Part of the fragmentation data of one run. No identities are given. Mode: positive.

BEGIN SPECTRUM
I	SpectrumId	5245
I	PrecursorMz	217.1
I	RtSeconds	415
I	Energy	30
ProductMz	Height %
59.1	65.0
60.1	75.3
72.1	75.8
80.7	76.4
102.1	100.0
115.9	90.3
169.0	80.2
182.4	81.3
END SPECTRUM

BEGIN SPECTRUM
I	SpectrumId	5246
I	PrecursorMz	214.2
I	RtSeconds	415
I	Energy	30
ProductMz	Height %
65.5	79.2
71.0	100.0
79.6	79.6
86.8	79.4
92.0	80.3
93.0	80.1
99.5	79.3
107.3	87.9
107.4	80.7
131.2	88.8
END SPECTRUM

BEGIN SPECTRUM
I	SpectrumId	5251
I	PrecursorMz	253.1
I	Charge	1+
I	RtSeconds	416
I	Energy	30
ProductMz	Height %
58.2	47.5
60.5	35.7
65.4	32.8
75.7	35.1
77.4	34.9
111.3	32.4
113.0	37.6
149.9	38.5
163.8	33.3
223.9	100.0
END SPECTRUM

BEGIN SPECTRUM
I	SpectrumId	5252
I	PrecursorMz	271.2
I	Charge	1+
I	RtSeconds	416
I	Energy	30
ProductMz	Height %
65.4	18.7
68.0	19.7
68.0	21.6
68.1	18.1
68.1	19.2
70.9	19.2
77.2	20.1
92.7	18.1
222.0	100.0
250.7	21.6
END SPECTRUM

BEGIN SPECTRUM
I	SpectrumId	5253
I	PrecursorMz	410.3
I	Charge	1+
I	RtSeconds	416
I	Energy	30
ProductMz	Height %
65.3	36.3
84.3	38.8
140.5	35.3
165.9	39.8
188.5	37.8
206.2	36.3
224.9	100.0
244.5	37.2
366.6	35.9
367.4	36.6
END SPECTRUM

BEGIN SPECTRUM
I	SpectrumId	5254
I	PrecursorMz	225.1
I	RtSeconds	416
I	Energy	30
ProductMz	Height %
56.5	78.2
60.2	77.4
65.2	85.8
67.9	82.0
68.0	98.2
97.0	100.0
119.1	84.4
131.1	90.9
140.2	80.9
162.5	80.4
END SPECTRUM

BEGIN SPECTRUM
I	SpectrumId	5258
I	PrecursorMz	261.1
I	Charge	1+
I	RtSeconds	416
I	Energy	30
ProductMz	Height %
55.1	44.6
62.8	46.5
62.8	48.3
65.3	46.8
73.9	42.8
73.9	41.1
80.0	43.9
88.7	40.1
225.4	100.0
233.1	40.6
END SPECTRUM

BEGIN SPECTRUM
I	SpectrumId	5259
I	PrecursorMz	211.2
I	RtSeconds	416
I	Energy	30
ProductMz	Height %
64.6	88.8
65.3	91.4
68.0	80.9
68.0	85.9
68.0	86.1
70.8	81.9
92.8	100.0
109.7	84.7
137.2	95.7
179.8	84.7
END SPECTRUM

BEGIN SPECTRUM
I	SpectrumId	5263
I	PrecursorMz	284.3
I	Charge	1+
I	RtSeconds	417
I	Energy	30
ProductMz	Height %
63.5	45.1
68.0	52.0
68.1	46.2
68.2	58.6
74.0	47.7
86.2	43.3
134.6	43.4
194.9	43.9
222.6	100.0
222.6	84.8
END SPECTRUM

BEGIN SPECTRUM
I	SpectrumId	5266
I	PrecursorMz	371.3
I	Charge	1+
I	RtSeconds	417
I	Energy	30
ProductMz	Height %
51.3	23.6
56.5	25.0
60.5	26.4
64.8	26.0
83.8	27.8
84.1	25.1
88.3	23.3
140.2	25.2
144.7	30.1
301.5	100.0
END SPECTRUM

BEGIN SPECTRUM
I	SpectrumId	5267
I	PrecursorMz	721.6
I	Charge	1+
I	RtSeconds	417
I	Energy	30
ProductMz	Height %
65.9	48.7
81.7	39.8
97.5	44.7
141.9	41.9
301.5	100.0
301.5	74.3
350.4	45.3
461.3	39.6
641.6	40.6
702.5	47.9
END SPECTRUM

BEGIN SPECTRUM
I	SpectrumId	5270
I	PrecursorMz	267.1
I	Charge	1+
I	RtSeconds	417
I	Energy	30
ProductMz	Height %
50.4	37.3
62.8	38.4
62.8	35.6
65.4	39.1
74.1	40.4
90.0	37.8
95.4	35.7
140.0	36.6
153.9	38.9
224.8	100.0
END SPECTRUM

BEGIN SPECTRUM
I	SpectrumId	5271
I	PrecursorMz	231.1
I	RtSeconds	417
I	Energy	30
ProductMz	Height %
63.8	90.5
63.8	80.9
72.6	89.6
75.2	89.0
78.6	88.1
106.1	90.5
111.6	100.0
112.9	88.9
118.7	82.7
135.6	83.9
END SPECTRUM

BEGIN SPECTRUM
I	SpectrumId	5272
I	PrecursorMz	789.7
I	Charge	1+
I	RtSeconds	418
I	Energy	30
ProductMz	Height %
60.4	35.8
134.5	37.7
152.9	34.3
158.3	34.2
173.4	33.4
175.2	32.0
239.2	33.4
301.5	100.0
408.8	44.3
593.3	38.6
END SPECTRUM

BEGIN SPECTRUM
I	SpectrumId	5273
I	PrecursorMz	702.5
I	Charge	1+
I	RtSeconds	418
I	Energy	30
ProductMz	Height %
65.9	58.3
75.6	54.5
256.6	55.2
301.5	100.0
301.5	85.0
372.8	56.9
456.4	55.5
487.2	61.8
587.2	53.7
610.0	57.7
END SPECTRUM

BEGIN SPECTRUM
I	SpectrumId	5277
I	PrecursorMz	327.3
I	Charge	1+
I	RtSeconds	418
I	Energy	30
ProductMz	Height %
61.3	15.1
62.8	16.6
106.4	14.9
156.8	16.8
169.8	15.9
182.6	17.8
221.5	100.0
250.0	15.4
301.5	26.7
324.5	17.3
END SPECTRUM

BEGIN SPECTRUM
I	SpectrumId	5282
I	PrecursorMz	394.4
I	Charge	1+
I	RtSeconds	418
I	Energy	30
ProductMz	Height %
62.0	14.7
65.5	16.2
110.3	13.9
129.7	17.2
221.2	100.0
249.6	14.6
290.8	14.1
301.5	28.7
332.6	13.9
364.0	14.0
END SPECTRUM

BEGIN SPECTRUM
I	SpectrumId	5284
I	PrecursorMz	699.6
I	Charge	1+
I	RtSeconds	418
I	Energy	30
ProductMz	Height %
68.0	25.4
73.8	26.1
104.5	24.2
122.7	23.6
179.6	24.7
222.4	100.0
294.1	23.6
301.5	25.0
309.6	23.7
503.4	26.4
END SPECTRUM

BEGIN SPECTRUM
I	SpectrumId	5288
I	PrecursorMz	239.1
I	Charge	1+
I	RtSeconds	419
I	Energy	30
ProductMz	Height %
50.9	52.1
62.9	50.4
62.9	59.3
65.4	48.3
88.5	48.1
99.3	52.3
129.7	46.9
153.4	54.7
225.6	100.0
237.4	55.0
END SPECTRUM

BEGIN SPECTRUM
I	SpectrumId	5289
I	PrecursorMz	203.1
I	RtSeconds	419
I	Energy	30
ProductMz	Height %
58.2	74.7
60.5	82.3
63.0	80.2
67.5	80.0
68.2	84.4
73.3	78.6
101.1	77.8
113.6	85.5
148.1	83.4
187.4	100.0
END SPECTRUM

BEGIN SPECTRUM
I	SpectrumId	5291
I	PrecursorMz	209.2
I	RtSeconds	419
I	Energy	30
ProductMz	Height %
60.1	92.1
62.8	91.9
68.6	94.2
77.5	98.0
83.4	100.0
91.1	91.4
104.2	93.1
127.0	94.1
162.5	99.7
207.6	96.9
END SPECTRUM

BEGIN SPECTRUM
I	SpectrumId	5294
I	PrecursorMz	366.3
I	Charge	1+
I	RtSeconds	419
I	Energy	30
ProductMz	Height %
71.0	35.7
71.0	36.9
73.8	33.6
77.3	31.8
140.9	32.7
223.2	100.0
223.3	46.6
276.8	32.7
301.5	41.9
335.1	32.8
END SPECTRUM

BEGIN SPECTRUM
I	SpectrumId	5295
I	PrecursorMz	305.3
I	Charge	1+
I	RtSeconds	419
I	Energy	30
ProductMz	Height %
65.5	19.5
68.1	17.0
68.1	16.5
68.1	17.5
161.4	16.0
173.5	16.8
184.8	16.1
221.1	100.0
223.9	16.8
301.5	48.0
END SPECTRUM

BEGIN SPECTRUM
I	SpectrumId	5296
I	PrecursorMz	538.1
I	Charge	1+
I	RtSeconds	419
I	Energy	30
ProductMz	Height %
67.9	29.3
68.0	29.3
68.0	32.8
68.0	29.5
70.9	29.4
121.7	31.0
222.0	48.8
222.0	100.0
301.5	33.9
440.9	30.9
END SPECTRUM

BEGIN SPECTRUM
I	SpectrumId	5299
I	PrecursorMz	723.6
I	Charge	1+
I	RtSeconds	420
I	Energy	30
ProductMz	Height %
54.3	29.2
62.9	29.7
74.0	29.8
131.8	27.8
179.7	31.0
181.3	28.6
221.9	31.1
253.8	27.4
258.2	26.6
301.5	100.0
END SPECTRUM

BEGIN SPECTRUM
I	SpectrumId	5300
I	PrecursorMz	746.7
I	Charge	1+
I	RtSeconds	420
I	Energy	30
ProductMz	Height %
58.3	15.4
63.7	14.8
89.7	14.7
130.7	14.9
221.0	100.0
301.5	20.8
322.5	16.2
347.1	15.0
482.0	15.2
503.9	15.8
END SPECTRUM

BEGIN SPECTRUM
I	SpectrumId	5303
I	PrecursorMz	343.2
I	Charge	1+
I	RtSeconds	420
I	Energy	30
ProductMz	Height %
77.9	38.4
115.7	40.1
142.5	38.1
218.4	40.9
222.7	80.7
222.7	100.0
250.8	38.8
253.6	37.8
285.9	38.7
319.6	36.5
END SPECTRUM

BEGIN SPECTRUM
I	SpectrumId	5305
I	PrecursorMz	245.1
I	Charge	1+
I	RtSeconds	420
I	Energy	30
ProductMz	Height %
63.0	19.3
68.2	19.5
68.2	24.9
68.3	22.1
80.9	19.8
105.8	24.6
151.8	19.4
161.7	19.2
195.3	21.1
221.1	100.0
END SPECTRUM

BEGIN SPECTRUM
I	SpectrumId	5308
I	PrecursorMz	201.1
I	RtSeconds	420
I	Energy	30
ProductMz	Height %
58.4	76.6
65.5	77.1
73.8	82.9
91.1	100.0
99.2	80.7
102.1	90.0
105.9	77.8
108.4	82.3
121.4	78.2
178.5	86.1
END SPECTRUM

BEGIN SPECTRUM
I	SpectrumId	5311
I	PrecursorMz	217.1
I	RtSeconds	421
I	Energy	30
ProductMz	Height %
52.6	90.0
67.8	100.0
76.9	90.7
76.9	83.7
88.0	91.1
146.6	96.0
162.6	93.9
170.6	88.1
200.1	84.3
202.6	82.8
END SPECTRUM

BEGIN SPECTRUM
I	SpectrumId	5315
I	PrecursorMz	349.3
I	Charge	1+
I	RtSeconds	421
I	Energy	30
ProductMz	Height %
60.8	38.1
69.5	34.1
90.3	35.4
173.1	34.1
203.7	36.1
208.8	36.0
222.6	41.5
222.6	100.0
222.6	75.8
259.6	36.8
END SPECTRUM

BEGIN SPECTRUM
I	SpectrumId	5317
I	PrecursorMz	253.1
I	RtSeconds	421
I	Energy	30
ProductMz	Height %
60.5	12.2
65.5	11.9
65.5	13.6
65.5	12.3
68.2	12.4
86.2	13.5
91.0	12.0
203.7	12.5
220.8	100.0
247.4	11.9
END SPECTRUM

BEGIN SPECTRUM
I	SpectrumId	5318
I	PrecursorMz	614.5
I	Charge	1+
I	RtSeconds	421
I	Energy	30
ProductMz	Height %
65.3	38.9
66.4	49.6
68.0	53.1
68.0	41.5
68.0	44.5
70.9	42.6
77.2	46.6
100.0	40.9
196.7	46.3
225.3	100.0
END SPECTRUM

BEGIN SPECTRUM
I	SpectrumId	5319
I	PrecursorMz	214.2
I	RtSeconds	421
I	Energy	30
ProductMz	Height %
53.2	79.3
62.7	100.0
65.3	99.6
81.7	84.8
96.6	89.5
120.6	90.3
124.7	94.0
155.6	81.8
END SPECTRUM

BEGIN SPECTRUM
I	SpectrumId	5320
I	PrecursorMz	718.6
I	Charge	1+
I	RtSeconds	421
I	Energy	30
ProductMz	Height %
68.2	15.6
74.2	16.6
128.3	15.5
166.9	16.4
220.7	100.0
220.7	34.7
294.2	17.2
301.5	29.0
476.2	15.8
581.2	16.0
END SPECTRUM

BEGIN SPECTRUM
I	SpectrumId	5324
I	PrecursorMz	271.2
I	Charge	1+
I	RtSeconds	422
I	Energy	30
ProductMz	Height %
65.3	49.2
68.0	55.6
71.9	49.7
80.8	49.9
123.0	49.7
129.2	53.9
185.3	44.9
193.8	50.0
224.9	100.0
225.0	61.7
END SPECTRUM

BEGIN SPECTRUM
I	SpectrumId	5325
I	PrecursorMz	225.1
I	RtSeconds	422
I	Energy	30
ProductMz	Height %
50.1	17.9
62.9	22.1
65.3	18.4
65.4	20.0
74.0	23.5
77.3	25.0
143.8	23.6
188.4	18.7
200.8	19.6
222.0	100.0
END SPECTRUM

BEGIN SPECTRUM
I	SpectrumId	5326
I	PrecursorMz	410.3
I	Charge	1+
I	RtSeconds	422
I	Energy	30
ProductMz	Height %
62.8	66.1
74.0	48.2
77.2	46.9
88.4	50.7
91.9	59.5
165.3	49.7
175.6	49.2
225.6	100.0
308.7	53.4
349.2	55.5
END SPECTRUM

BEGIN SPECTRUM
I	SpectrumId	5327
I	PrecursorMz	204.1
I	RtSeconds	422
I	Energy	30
ProductMz	Height %
71.5	87.0
74.5	92.8
74.7	90.2
82.3	91.7
87.2	100.0
89.1	87.9
94.0	86.9
95.3	99.5
145.9	95.4
151.5	92.4
END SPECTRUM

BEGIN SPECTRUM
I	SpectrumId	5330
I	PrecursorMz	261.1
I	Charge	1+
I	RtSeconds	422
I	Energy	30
ProductMz	Height %
56.6	38.4
62.1	39.8
67.7	40.4
94.3	43.3
117.3	43.1
120.3	47.4
174.6	44.3
218.5	45.1
225.4	100.0
251.6	48.5
END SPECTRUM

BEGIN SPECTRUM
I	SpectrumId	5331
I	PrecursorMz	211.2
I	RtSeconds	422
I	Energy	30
ProductMz	Height %
54.7	87.3
62.9	100.0
63.0	82.2
63.5	83.3
71.0	98.6
77.8	87.3
99.7	92.1
102.1	89.0
107.7	86.3
153.0	83.5
END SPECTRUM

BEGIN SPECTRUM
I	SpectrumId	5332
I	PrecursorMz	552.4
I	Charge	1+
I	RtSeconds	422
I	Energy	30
ProductMz	Height %
58.2	21.2
64.7	21.0
88.4	21.9
106.4	24.0
128.9	21.4
181.6	21.0
217.5	20.9
221.6	100.0
301.5	30.6
404.4	23.9
END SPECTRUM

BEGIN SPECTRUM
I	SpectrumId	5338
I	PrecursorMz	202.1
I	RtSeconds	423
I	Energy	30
ProductMz	Height %
59.0	83.2
65.4	81.5
84.0	89.9
109.4	82.4
111.0	85.4
113.4	87.4
119.2	85.9
123.5	100.0
127.2	82.6
187.0	86.4
END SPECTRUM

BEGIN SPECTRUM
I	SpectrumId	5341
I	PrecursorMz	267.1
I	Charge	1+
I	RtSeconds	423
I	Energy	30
ProductMz	Height %
59.3	38.1
62.8	37.8
68.2	37.8
70.8	48.1
77.6	37.9
112.9	43.3
133.2	38.7
149.8	37.6
224.8	100.0
253.8	43.4
END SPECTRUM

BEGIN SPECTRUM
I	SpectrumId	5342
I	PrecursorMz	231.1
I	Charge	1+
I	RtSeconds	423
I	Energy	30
ProductMz	Height %
56.0	23.6
58.2	26.5
60.3	20.6
73.1	20.8
77.3	21.4
101.6	21.0
119.9	24.9
143.7	26.0
170.1	25.8
221.9	100.0
END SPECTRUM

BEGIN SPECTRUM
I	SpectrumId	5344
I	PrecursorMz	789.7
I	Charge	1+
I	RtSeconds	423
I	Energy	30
ProductMz	Height %
60.3	34.1
65.3	38.3
102.4	33.0
192.2	33.9
291.9	32.2
301.5	100.0
344.9	36.0
375.4	32.1
638.4	34.2
695.7	37.7
END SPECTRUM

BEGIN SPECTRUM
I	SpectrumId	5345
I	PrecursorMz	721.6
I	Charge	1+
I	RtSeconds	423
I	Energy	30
ProductMz	Height %
54.0	50.7
57.7	43.7
65.9	52.2
65.9	48.3
72.0	43.9
77.6	50.9
232.8	43.3
281.8	61.6
301.5	100.0
509.0	43.2
END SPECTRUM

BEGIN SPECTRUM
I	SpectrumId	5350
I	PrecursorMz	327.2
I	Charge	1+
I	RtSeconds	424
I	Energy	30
ProductMz	Height %
70.9	19.3
77.4	16.5
80.0	17.0
84.3	16.9
84.3	16.6
145.7	15.2
170.6	15.0
192.4	16.0
221.5	100.0
301.5	29.7
END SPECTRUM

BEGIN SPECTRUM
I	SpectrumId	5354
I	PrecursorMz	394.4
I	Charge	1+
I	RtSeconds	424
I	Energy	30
ProductMz	Height %
65.4	49.1
68.1	48.4
68.2	45.7
68.2	41.6
71.0	43.2
71.0	39.8
80.6	40.4
284.1	40.1
301.5	100.0
327.1	41.6
END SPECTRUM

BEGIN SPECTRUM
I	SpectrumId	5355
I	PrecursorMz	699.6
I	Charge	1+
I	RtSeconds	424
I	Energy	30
ProductMz	Height %
65.4	19.4
71.1	20.3
71.2	19.0
77.4	19.5
77.4	25.1
159.6	18.0
221.2	100.0
246.8	18.4
275.6	17.9
301.5	37.3
END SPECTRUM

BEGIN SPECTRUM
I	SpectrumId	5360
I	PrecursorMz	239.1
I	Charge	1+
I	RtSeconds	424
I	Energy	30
ProductMz	Height %
62.8	44.1
62.9	41.9
68.0	41.5
77.1	56.1
144.3	45.9
163.6	47.3
182.7	42.2
219.0	47.8
222.8	100.0
222.8	73.3
END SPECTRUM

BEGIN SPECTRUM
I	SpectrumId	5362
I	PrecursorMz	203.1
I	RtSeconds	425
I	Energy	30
ProductMz	Height %
57.5	92.1
69.5	90.9
70.9	97.1
111.8	91.4
120.0	98.4
120.8	89.9
123.0	88.9
147.3	100.0
148.7	87.3
200.1	91.0
END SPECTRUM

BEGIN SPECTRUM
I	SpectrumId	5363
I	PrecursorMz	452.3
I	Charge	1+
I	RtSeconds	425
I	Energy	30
ProductMz	Height %
56.4	22.3
65.9	25.7
66.1	25.9
68.3	20.2
165.8	21.9
221.6	42.6
221.6	100.0
264.8	21.6
301.5	32.3
343.9	22.1
END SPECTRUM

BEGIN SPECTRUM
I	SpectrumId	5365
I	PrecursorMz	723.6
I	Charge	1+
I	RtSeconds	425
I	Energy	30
ProductMz	Height %
68.1	20.2
74.0	19.4
90.8	25.0
92.5	21.2
150.1	19.7
222.4	100.0
301.5	32.2
406.7	22.5
440.7	21.0
553.9	21.5
END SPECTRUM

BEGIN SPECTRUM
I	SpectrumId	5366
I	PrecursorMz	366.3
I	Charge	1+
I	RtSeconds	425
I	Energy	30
ProductMz	Height %
57.2	39.0
59.4	39.0
62.8	39.3
65.3	39.3
70.6	43.4
84.4	41.8
159.8	38.2
223.3	100.0
301.5	44.3
363.9	38.4
END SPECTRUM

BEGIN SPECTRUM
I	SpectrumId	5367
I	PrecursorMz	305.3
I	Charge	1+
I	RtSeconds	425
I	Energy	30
ProductMz	Height %
68.0	56.3
70.5	59.6
70.8	60.4
94.7	61.2
127.7	58.5
133.0	52.1
169.9	55.5
225.4	100.0
245.8	53.6
301.5	63.0
END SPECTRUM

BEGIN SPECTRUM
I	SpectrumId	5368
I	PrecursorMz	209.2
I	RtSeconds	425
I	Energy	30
ProductMz	Height %
65.3	87.5
65.3	93.5
68.1	89.4
70.1	98.4
70.6	89.5
70.9	87.5
73.8	87.8
128.6	94.8
144.1	96.6
192.4	100.0
END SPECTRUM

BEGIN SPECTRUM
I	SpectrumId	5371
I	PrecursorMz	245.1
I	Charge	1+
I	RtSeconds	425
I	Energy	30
ProductMz	Height %
65.4	92.9
68.1	92.9
68.1	88.8
74.0	100.0
74.0	90.4
77.3	91.9
81.9	94.7
113.2	97.6
161.1	90.6
209.0	89.6
END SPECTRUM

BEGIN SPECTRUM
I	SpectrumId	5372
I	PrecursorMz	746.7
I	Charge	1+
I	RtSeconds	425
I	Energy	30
ProductMz	Height %
56.5	34.0
62.5	33.7
63.7	35.4
68.1	40.1
73.9	45.8
141.3	34.8
190.6	33.9
224.9	100.0
290.5	34.8
340.1	35.0
END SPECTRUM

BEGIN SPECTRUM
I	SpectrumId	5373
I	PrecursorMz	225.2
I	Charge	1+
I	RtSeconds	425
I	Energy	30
ProductMz	Height %
59.8	14.6
65.3	13.3
73.9	14.8
77.4	14.5
92.8	15.7
179.3	15.2
210.0	14.0
213.2	14.4
221.0	24.1
221.1	100.0
END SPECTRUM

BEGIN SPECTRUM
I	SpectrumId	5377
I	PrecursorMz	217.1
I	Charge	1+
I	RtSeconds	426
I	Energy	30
ProductMz	Height %
60.4	72.3
65.6	100.0
65.6	71.2
67.7	67.1
73.8	82.1
74.6	75.2
97.3	80.6
131.1	80.5
153.1	69.9
159.1	73.5
END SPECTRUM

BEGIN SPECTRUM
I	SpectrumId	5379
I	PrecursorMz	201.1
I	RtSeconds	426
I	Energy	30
ProductMz	Height %
62.9	77.3
65.3	81.5
65.4	81.8
65.4	78.1
68.1	91.2
68.1	84.2
71.0	85.9
93.0	89.5
96.5	88.3
148.7	100.0
END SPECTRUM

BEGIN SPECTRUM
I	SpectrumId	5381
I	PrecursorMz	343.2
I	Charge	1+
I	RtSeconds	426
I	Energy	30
ProductMz	Height %
58.6	31.6
63.4	31.9
68.6	37.4
68.6	33.6
68.7	31.8
171.6	32.6
222.7	44.9
222.7	100.0
298.7	31.8
314.9	34.2
END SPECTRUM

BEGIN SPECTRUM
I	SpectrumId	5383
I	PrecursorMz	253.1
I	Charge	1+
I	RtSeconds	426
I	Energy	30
ProductMz	Height %
68.2	14.8
71.0	13.2
71.1	11.6
74.1	12.8
75.5	11.9
77.4	12.7
81.6	11.8
87.3	11.0
155.2	10.8
220.9	100.0
END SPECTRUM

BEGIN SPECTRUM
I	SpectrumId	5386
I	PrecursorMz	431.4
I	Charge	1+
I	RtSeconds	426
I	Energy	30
ProductMz	Height %
71.8	28.1
73.8	26.1
77.2	27.5
77.3	25.8
155.8	27.7
189.5	28.1
198.4	26.0
222.6	31.0
222.6	100.0
301.5	37.2
END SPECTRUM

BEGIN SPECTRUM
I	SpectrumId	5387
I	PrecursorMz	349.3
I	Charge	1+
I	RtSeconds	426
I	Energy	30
ProductMz	Height %
52.9	24.2
63.3	27.0
71.6	25.8
90.9	25.0
213.0	24.7
222.6	100.0
238.2	24.0
301.5	26.8
307.8	25.5
343.8	28.9
END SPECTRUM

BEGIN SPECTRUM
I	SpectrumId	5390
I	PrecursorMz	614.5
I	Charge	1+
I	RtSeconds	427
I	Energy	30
ProductMz	Height %
68.6	41.0
77.2	38.2
96.7	38.9
114.5	41.7
125.7	41.9
225.3	100.0
301.5	52.2
337.7	40.7
371.0	38.9
579.7	43.6
END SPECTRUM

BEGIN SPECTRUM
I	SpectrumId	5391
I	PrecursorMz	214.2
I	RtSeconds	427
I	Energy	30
ProductMz	Height %
65.3	98.3
65.3	100.0
65.3	74.4
65.4	79.0
67.9	84.6
68.0	89.3
68.0	85.3
68.0	95.6
90.4	89.4
92.7	75.4
END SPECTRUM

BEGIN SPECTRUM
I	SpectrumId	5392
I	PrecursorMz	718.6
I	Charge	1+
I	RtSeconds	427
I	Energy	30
ProductMz	Height %
65.3	41.0
68.5	45.3
81.8	41.6
102.2	44.3
114.9	45.9
171.8	45.2
182.1	44.7
229.7	43.7
301.5	100.0
593.6	50.4
END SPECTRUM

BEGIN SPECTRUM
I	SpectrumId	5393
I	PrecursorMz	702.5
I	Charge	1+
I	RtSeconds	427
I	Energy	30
ProductMz	Height %
63.3	36.1
64.4	42.7
71.4	36.4
100.2	38.2
216.6	37.7
254.7	36.0
259.7	36.8
301.5	100.0
303.3	38.0
387.2	38.9
END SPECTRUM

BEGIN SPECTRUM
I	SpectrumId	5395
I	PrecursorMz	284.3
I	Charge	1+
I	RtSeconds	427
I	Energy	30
ProductMz	Height %
55.4	26.3
65.4	27.5
65.4	29.6
68.1	33.3
93.4	27.6
111.1	31.7
223.9	100.0
228.4	29.4
229.2	27.2
261.4	26.4
END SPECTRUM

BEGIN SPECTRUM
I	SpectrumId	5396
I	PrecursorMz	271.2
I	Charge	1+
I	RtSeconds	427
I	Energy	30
ProductMz	Height %
65.4	50.9
71.0	54.0
76.6	49.3
79.1	46.8
84.5	48.8
89.6	53.8
97.4	45.4
101.5	44.0
211.4	49.6
224.9	100.0
END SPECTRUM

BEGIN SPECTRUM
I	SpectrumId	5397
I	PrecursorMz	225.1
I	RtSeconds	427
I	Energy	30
ProductMz	Height %
62.9	19.9
68.1	21.1
84.1	18.4
116.0	21.2
129.4	18.9
130.5	20.4
141.3	21.6
169.5	19.7
180.0	18.6
221.9	100.0
END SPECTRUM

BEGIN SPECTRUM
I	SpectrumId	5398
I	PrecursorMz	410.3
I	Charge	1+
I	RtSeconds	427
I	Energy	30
ProductMz	Height %
65.4	10.8
73.8	10.7
88.6	11.3
106.3	10.8
112.1	10.7
181.8	11.3
220.7	100.0
301.5	18.1
301.5	14.8
343.6	11.7
END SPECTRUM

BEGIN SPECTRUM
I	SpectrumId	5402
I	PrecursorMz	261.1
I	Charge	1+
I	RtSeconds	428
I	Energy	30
ProductMz	Height %
68.0	48.8
68.0	48.5
74.0	52.0
105.0	42.4
110.3	45.1
150.9	44.6
151.2	49.1
187.5	50.8
225.4	100.0
253.2	48.3
END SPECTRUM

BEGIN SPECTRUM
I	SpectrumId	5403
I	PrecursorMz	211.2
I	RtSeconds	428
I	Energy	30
ProductMz	Height %
58.9	72.1
65.3	79.0
68.0	84.5
68.0	81.9
74.0	75.6
80.7	100.0
81.8	72.6
133.2	72.5
169.8	86.1
183.9	74.4
END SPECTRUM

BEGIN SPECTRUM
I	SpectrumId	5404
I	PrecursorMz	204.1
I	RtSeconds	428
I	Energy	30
ProductMz	Height %
59.7	93.5
62.8	85.4
65.2	78.7
65.4	77.9
73.9	79.2
80.4	84.0
114.2	95.6
124.3	82.5
131.1	83.2
189.4	100.0
END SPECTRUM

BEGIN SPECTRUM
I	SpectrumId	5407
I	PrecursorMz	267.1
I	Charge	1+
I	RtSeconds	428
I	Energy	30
ProductMz	Height %
59.0	24.7
62.8	28.1
62.9	28.3
77.3	24.8
87.8	26.7
138.9	24.2
185.7	29.6
222.6	100.0
224.5	24.5
255.8	24.5
END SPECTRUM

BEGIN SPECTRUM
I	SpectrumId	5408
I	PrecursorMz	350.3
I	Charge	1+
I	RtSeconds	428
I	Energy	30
ProductMz	Height %
62.8	37.8
67.9	35.6
68.0	41.2
80.7	44.3
104.4	38.2
123.4	41.1
183.0	37.9
224.6	100.0
295.1	36.5
331.5	39.1
END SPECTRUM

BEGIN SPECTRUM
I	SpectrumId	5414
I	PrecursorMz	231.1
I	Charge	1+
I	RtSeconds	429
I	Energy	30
ProductMz	Height %
60.6	23.6
62.8	25.4
65.4	23.4
65.4	27.4
72.9	25.3
97.2	27.1
111.1	27.2
125.8	26.4
221.9	100.0
END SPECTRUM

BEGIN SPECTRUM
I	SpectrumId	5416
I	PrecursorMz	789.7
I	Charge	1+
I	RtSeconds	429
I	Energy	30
ProductMz	Height %
62.9	20.7
65.4	19.1
65.4	19.2
68.1	22.6
90.4	20.0
105.1	20.8
221.8	100.0
301.5	41.6
334.2	19.2
764.5	19.4
END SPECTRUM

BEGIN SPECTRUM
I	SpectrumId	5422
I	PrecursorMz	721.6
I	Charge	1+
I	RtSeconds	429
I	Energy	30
ProductMz	Height %
62.8	26.3
65.4	27.6
65.4	26.6
118.1	25.3
135.8	28.1
213.7	25.3
222.9	100.0
550.2	28.7
621.8	26.0
658.4	27.3
END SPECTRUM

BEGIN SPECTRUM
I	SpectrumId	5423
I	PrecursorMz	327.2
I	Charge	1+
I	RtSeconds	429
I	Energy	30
ProductMz	Height %
50.1	19.0
68.7	22.4
71.6	24.6
71.6	19.2
108.4	19.6
133.6	19.4
145.1	19.6
169.0	20.7
194.7	23.2
222.9	100.0
END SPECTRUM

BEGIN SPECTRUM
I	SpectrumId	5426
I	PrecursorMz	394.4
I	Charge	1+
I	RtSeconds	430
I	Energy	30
ProductMz	Height %
50.6	68.7
62.4	77.1
68.0	68.2
87.0	71.5
102.3	67.8
118.8	63.9
137.2	65.8
152.3	66.1
301.5	94.3
301.5	100.0
END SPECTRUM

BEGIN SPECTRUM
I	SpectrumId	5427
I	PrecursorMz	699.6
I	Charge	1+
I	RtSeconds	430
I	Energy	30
ProductMz	Height %
50.5	60.2
65.4	51.4
65.4	52.0
65.4	49.5
71.4	50.8
143.9	51.1
225.2	100.0
228.6	52.0
375.8	50.6
661.3	57.9
END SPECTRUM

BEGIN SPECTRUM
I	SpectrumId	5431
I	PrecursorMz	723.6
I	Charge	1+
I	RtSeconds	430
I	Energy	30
ProductMz	Height %
71.0	49.9
80.2	49.0
133.5	50.0
161.0	48.9
224.6	54.7
224.6	100.0
256.7	53.4
301.5	52.7
321.3	50.5
541.8	50.7
END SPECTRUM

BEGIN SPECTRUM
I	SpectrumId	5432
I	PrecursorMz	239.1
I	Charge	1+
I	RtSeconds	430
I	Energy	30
ProductMz	Height %
58.1	38.8
62.9	38.1
68.1	45.1
69.7	36.5
77.1	36.9
94.3	37.3
102.2	40.7
136.1	35.9
209.4	35.5
225.6	100.0
END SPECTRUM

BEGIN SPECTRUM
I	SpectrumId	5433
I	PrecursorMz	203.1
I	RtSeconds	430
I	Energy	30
ProductMz	Height %
62.9	96.4
65.3	100.0
65.3	92.0
68.0	95.0
68.0	95.6
71.0	97.4
83.2	93.5
92.9	95.1
135.8	93.8
194.2	95.2
END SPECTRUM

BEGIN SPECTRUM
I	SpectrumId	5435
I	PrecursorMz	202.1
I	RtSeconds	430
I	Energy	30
ProductMz	Height %
55.7	67.7
55.7	75.2
58.7	62.7
71.4	82.4
74.4	70.3
80.1	67.9
84.3	64.1
95.2	84.2
135.5	100.0
183.3	74.9
END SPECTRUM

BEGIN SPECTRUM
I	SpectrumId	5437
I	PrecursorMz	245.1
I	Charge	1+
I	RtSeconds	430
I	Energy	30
ProductMz	Height %
50.4	30.2
53.3	33.6
54.1	31.3
62.6	32.2
130.9	34.0
178.9	32.9
185.8	38.3
222.4	100.0
222.4	50.1
236.8	38.6
END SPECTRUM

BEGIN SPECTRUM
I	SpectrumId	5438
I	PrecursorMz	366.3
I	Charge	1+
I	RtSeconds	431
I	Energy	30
ProductMz	Height %
65.1	46.2
71.4	48.1
76.8	51.4
110.4	46.1
115.3	44.5
138.9	43.8
164.9	47.6
223.2	100.0
230.3	42.9
314.5	43.4
END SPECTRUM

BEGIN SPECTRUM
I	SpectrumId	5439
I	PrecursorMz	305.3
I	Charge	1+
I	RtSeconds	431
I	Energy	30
ProductMz	Height %
62.5	62.9
70.5	68.8
79.5	61.6
79.6	67.1
82.5	63.4
102.6	62.4
115.3	69.9
205.3	60.7
225.4	100.0
294.7	61.9
END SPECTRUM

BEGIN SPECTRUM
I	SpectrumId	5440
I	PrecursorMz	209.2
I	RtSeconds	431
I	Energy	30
ProductMz	Height %
62.5	96.6
62.6	83.5
67.7	99.3
67.7	97.9
67.8	100.0
67.8	82.1
71.2	88.4
74.6	85.3
87.8	86.4
207.5	84.2
END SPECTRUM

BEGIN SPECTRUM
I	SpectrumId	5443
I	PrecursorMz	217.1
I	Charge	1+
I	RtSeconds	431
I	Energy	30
ProductMz	Height %
56.2	89.3
56.4	91.8
57.1	88.3
62.8	87.5
68.1	100.0
70.9	84.5
77.2	80.6
77.2	86.3
90.4	82.5
183.8	91.0
END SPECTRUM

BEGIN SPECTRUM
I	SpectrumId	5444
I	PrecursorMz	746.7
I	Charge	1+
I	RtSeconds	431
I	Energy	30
ProductMz	Height %
62.7	44.7
65.3	48.5
68.0	42.8
85.1	44.3
107.6	47.7
210.3	41.9
220.8	42.5
224.9	100.0
264.4	43.0
429.6	45.6
END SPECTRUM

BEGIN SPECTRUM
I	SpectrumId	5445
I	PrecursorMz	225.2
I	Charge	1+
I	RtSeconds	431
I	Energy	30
ProductMz	Height %
58.8	17.2
68.1	23.2
77.3	18.5
102.0	17.3
113.2	17.7
130.7	19.0
133.7	23.0
141.4	18.5
221.0	38.9
221.1	100.0
END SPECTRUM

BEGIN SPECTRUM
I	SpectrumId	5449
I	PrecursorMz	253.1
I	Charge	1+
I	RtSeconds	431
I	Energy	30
ProductMz	Height %
55.4	13.6
60.6	14.2
63.6	13.7
68.2	15.0
78.6	15.4
95.8	15.1
102.3	14.2
136.6	13.5
165.2	15.7
221.1	100.0
END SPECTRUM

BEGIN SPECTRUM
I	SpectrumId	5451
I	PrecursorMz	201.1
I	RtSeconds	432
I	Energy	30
ProductMz	Height %
65.3	79.1
66.1	73.6
68.1	98.5
77.2	79.4
77.3	81.7
83.0	75.7
84.4	75.6
88.4	100.0
102.2	74.4
184.8	80.7
END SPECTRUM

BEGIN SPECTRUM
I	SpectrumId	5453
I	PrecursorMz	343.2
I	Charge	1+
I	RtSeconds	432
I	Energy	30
ProductMz	Height %
63.4	28.8
66.0	28.6
74.6	30.0
74.7	32.0
81.5	26.9
98.2	27.4
103.3	25.6
151.6	28.9
222.7	100.0
300.2	29.1
END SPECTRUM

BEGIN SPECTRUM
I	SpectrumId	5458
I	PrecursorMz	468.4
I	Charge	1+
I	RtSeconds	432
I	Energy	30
ProductMz	Height %
58.8	15.2
68.2	16.4
68.2	16.1
81.7	18.8
93.5	15.4
116.9	15.7
174.2	15.5
221.2	100.0
301.5	22.4
455.7	17.1
END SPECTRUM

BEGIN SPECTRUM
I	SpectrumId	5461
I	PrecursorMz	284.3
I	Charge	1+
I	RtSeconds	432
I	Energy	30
ProductMz	Height %
53.9	17.7
58.3	17.0
63.1	17.6
64.2	17.2
71.1	18.3
87.1	17.1
94.0	17.2
100.0	17.2
220.8	30.2
220.8	100.0
END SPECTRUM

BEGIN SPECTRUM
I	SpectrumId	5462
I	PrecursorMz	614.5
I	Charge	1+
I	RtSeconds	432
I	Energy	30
ProductMz	Height %
52.9	47.1
65.4	63.6
71.6	53.2
84.3	51.0
102.1	66.5
104.6	48.3
107.9	47.4
301.5	100.0
348.9	54.2
446.8	54.2
END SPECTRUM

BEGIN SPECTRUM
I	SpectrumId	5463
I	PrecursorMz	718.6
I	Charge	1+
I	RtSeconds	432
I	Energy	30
ProductMz	Height %
59.7	40.2
65.4	39.3
65.9	36.7
81.9	37.5
84.7	46.9
104.0	39.0
113.4	41.7
225.3	100.0
602.2	41.4
690.8	37.2
END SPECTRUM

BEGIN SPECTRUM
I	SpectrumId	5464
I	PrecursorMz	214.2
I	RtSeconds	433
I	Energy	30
ProductMz	Height %
50.7	77.6
65.4	77.1
65.4	79.2
74.0	78.6
77.3	100.0
80.7	84.1
88.3	83.3
99.3	80.1
125.1	85.4
190.0	84.4
END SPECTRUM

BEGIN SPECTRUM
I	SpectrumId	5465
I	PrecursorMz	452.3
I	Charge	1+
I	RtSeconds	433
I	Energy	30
ProductMz	Height %
57.1	34.6
61.4	35.4
63.4	39.5
66.0	42.7
71.6	40.6
141.0	38.7
191.1	37.1
221.6	100.0
221.6	97.0
301.5	49.5
END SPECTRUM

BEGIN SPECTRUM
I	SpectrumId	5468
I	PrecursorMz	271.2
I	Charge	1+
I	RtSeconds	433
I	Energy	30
ProductMz	Height %
62.6	58.4
89.1	50.5
98.5	45.0
122.7	54.4
127.0	46.4
174.6	54.1
224.9	100.0
225.0	77.8
END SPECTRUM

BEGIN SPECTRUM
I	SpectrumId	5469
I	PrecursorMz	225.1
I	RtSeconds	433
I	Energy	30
ProductMz	Height %
55.1	15.7
59.7	20.9
65.3	21.4
65.5	19.2
65.7	17.0
69.6	19.0
82.4	22.5
150.6	19.1
157.2	20.6
222.0	100.0
END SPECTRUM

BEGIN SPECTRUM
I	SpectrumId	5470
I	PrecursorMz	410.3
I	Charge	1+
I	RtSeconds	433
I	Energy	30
ProductMz	Height %
68.1	15.8
92.0	18.8
92.6	17.1
103.5	17.0
116.0	18.4
138.2	18.0
221.8	100.0
284.6	18.2
301.5	28.4
330.6	15.9
END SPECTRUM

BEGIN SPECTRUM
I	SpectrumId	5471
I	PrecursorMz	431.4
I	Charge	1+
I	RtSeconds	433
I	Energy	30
ProductMz	Height %
63.4	24.3
65.9	21.1
68.7	28.1
74.6	20.7
180.3	20.7
221.8	100.0
301.5	22.2
384.9	24.1
403.5	23.8
405.0	24.2
END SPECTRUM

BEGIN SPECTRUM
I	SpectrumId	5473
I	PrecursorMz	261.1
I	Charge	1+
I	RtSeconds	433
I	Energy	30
ProductMz	Height %
65.4	53.8
68.1	69.4
70.9	61.9
85.3	52.8
85.3	57.0
102.5	54.4
115.3	55.9
190.0	54.2
223.9	100.0
243.9	53.9
END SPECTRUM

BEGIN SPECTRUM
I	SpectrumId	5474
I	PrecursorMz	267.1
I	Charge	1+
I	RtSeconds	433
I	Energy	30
ProductMz	Height %
65.3	60.9
77.0	60.0
77.2	64.6
92.8	54.8
102.1	55.5
148.7	61.8
171.1	66.1
187.0	64.3
192.6	54.9
225.4	100.0
END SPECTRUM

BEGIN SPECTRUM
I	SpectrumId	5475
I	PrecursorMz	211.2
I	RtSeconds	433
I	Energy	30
ProductMz	Height %
54.5	71.2
65.3	100.0
65.3	96.2
65.5	89.4
71.0	98.6
77.3	85.4
80.3	82.4
123.8	88.4
END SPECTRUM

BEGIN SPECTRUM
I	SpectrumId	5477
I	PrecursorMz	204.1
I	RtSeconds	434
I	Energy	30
ProductMz	Height %
56.5	79.3
58.6	87.1
59.7	98.5
65.9	100.0
68.3	91.0
68.3	89.8
101.9	86.9
109.6	91.9
112.9	96.2
124.5	95.2
END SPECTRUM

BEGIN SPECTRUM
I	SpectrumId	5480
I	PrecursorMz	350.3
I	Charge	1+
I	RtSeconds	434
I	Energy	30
ProductMz	Height %
54.4	41.2
56.1	36.2
63.2	37.7
68.1	42.8
68.1	37.9
80.6	41.2
80.8	39.3
200.6	37.0
223.8	100.0
237.7	44.0
END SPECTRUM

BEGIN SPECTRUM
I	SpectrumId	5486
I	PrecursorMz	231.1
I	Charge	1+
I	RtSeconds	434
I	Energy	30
ProductMz	Height %
61.6	19.4
63.0	18.0
65.6	18.2
71.1	21.1
71.1	18.9
76.0	19.2
102.5	17.5
172.4	22.8
205.4	18.3
221.9	100.0
END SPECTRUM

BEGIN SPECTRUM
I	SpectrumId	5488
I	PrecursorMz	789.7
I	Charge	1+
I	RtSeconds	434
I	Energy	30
ProductMz	Height %
62.8	69.7
97.4	65.3
154.7	50.7
224.7	100.0
224.7	97.9
249.3	51.7
301.5	50.8
641.5	52.5
650.3	53.5
679.0	50.7
END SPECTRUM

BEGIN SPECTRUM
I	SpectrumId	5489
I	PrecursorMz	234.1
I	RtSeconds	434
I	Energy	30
ProductMz	Height %
54.1	66.1
63.4	58.8
64.8	58.3
68.7	60.1
72.9	60.5
75.0	50.5
81.4	53.9
118.5	56.2
224.7	100.0
225.1	58.0
END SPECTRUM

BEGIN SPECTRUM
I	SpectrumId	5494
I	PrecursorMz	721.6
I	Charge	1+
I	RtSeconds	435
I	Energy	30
ProductMz	Height %
65.3	17.9
73.7	18.6
104.4	18.8
221.3	100.0
301.5	35.3
328.9	18.4
332.6	18.9
334.3	18.5
448.0	18.7
479.8	19.5
END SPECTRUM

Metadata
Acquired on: Thermo Q Exactive HF-X Orbitrap
Run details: method: reversed phase C30, polarity switching; run type: pooled QC; chromatography: Reversed phase; Thermo Accucore C30 (150 x 2.1 mm, 2.6 µm); material: Blood (plasma); sec fraction: QC Pool; sample source: Plasma VLDL Fraction
Data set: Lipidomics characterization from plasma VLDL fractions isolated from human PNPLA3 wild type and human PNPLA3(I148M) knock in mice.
